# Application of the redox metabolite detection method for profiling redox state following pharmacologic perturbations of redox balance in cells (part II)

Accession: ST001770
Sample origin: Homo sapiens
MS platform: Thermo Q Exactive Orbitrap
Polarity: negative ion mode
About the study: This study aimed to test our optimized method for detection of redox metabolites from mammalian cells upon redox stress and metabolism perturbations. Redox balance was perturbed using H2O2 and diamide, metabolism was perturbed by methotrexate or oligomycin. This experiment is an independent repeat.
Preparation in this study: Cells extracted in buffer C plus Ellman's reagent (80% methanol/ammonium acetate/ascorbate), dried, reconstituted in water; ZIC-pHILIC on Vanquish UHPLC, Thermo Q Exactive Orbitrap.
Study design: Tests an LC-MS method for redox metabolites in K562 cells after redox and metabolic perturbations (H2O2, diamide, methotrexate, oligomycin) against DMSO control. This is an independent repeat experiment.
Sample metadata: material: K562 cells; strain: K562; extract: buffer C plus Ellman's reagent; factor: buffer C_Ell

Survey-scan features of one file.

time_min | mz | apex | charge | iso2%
5.57 | 275.973 | 7.9e4 | - | -
5.57 | 596.065 | 6.8e4 | - | -
5.57 | 229.083 | 6.8e4 | - | -
5.57 | 496.886 | 6.1e4 | - | -
5.57 | 333.020 | 6.0e4 | - | -
5.61 | 89.015 | 5.0e5 | - | -
5.61 | 89.034 | 3.1e5 | - | -
5.61 | 566.111 | 2.4e5 | 1 | -
5.61 | 116.929 | 2.0e5 | - | -
5.61 | 213.982 | 1.6e5 | - | -
5.61 | 336.328 | 1.1e5 | - | -
5.61 | 522.912 | 1.1e5 | - | -
5.61 | 289.030 | 1.0e5 | - | -
5.61 | 348.091 | 7.1e4 | - | -
5.61 | 253.145 | 6.9e4 | - | -
5.61 | 460.332 | 6.7e4 | - | -
5.61 | 378.971 | 6.2e4 | - | -
5.63 | 221.013 | 1.7e5 | - | -
5.63 | 583.016 | 1.2e5 | 1 | -
5.63 | 290.041 | 6.6e4 | - | -
5.65 | 89.029 | 7.2e5 | - | -
5.65 | 89.029 | 6.9e5 | - | -
5.65 | 598.082 | 3.1e5 | 1 | -
5.65 | 620.066 | 1.3e5 | 1 | -
5.65 | 168.082 | 1.3e5 | - | -
5.65 | 242.177 | 8.4e4 | - | -
5.65 | 261.010 | 7.4e4 | - | -
5.65 | 261.974 | 5.8e4 | - | -
5.68 | 87.009 | 9.2e5 | - | -
5.68 | 584.978 | 3.3e5 | - | -
5.68 | 146.046 | 2.7e5 | - | -
5.68 | 424.968 | 1.7e5 | - | -
5.68 | 123.015 | 1.5e5 | - | -
5.68 | 428.933 | 1.4e5 | - | -
5.68 | 342.599 | 1.4e5 | - | -
5.68 | 588.092 | 9.4e4 | - | -
5.68 | 256.029 | 7.8e4 | - | -
5.68 | 297.244 | 6.3e4 | - | -
5.68 | 300.113 | 5.7e4 | - | -
5.72 | 814.923 | 1.7e5 | - | -
5.72 | 217.036 | 1.7e5 | - | -
5.72 | 288.041 | 1.3e5 | - | -
5.72 | 292.192 | 1.1e5 | - | -
5.72 | 245.112 | 7.1e4 | - | -
5.72 | 226.018 | 6.5e4 | - | -
5.74 | 227.005 | 8.9e4 | - | -
5.75 | 130.081 | 2.4e5 | - | -
5.75 | 96.970 | 1.6e5 | - | -
5.75 | 134.047 | 1.4e5 | - | -
5.75 | 188.940 | 1.0e5 | - | -
5.75 | 628.038 | 1.0e5 | - | -
5.75 | 337.013 | 9.1e4 | - | -
5.75 | 472.914 | 7.8e4 | - | -
5.75 | 230.982 | 7.4e4 | - | -
5.75 | 320.100 | 7.3e4 | - | -
5.79 | 130.092 | 5.5e5 | - | -
5.79 | 456.940 | 3.6e5 | 1 | -
5.79 | 417.951 | 2.0e5 | - | -
5.79 | 178.992 | 1.3e5 | - | -
5.79 | 295.886 | 1.2e5 | - | -
5.79 | 334.096 | 1.1e5 | - | -
5.79 | 265.148 | 1.0e5 | - | -
5.79 | 130.048 | 1.0e5 | - | -
5.79 | 235.134 | 9.4e4 | - | -
5.79 | 226.084 | 9.1e4 | - | -
5.79 | 173.105 | 9.0e4 | - | -
5.79 | 158.127 | 8.7e4 | - | -
5.79 | 293.997 | 8.6e4 | - | -
5.79 | 113.024 | 8.5e4 | - | -
5.79 | 379.098 | 7.1e4 | - | -
5.79 | 378.971 | 6.9e4 | - | -
5.79 | 74.991 | 6.8e4 | - | -
5.79 | 254.062 | 6.8e4 | - | -
5.79 | 492.943 | 6.3e4 | - | -
5.79 | 628.943 | 6.2e4 | - | -
5.79 | 245.039 | 6.1e4 | - | -
5.79 | 283.164 | 6.0e4 | - | -
5.79 | 249.150 | 6.0e4 | - | -
5.81 | 237.125 | 8.1e5 | - | -
5.82 | 131.084 | 3.2e5 | - | -
5.82 | 100.986 | 3.0e5 | - | -
5.82 | 205.160 | 1.6e5 | - | -
5.82 | 418.943 | 1.3e5 | - | -
5.82 | 114.020 | 8.8e4 | - | -
5.82 | 304.104 | 7.9e4 | - | -
5.82 | 187.098 | 7.8e4 | - | -
5.82 | 105.046 | 7.5e4 | - | -
5.82 | 309.101 | 5.8e4 | - | -
5.84 | 480.073 | 1.0e5 | - | -
5.86 | 89.021 | 9.1e5 | - | -
5.86 | 143.108 | 7.8e5 | - | -
5.86 | 157.124 | 6.9e5 | - | -
5.86 | 289.038 | 6.5e5 | 1 | -
5.86 | 421.227 | 5.1e5 | 1 | -
5.86 | 115.077 | 4.4e5 | - | -
5.86 | 99.009 | 3.9e5 | - | -
5.86 | 247.063 | 3.3e5 | - | -
5.86 | 294.994 | 2.8e5 | - | -
5.86 | 125.047 | 2.1e5 | - | -
5.86 | 349.059 | 1.9e5 | - | -
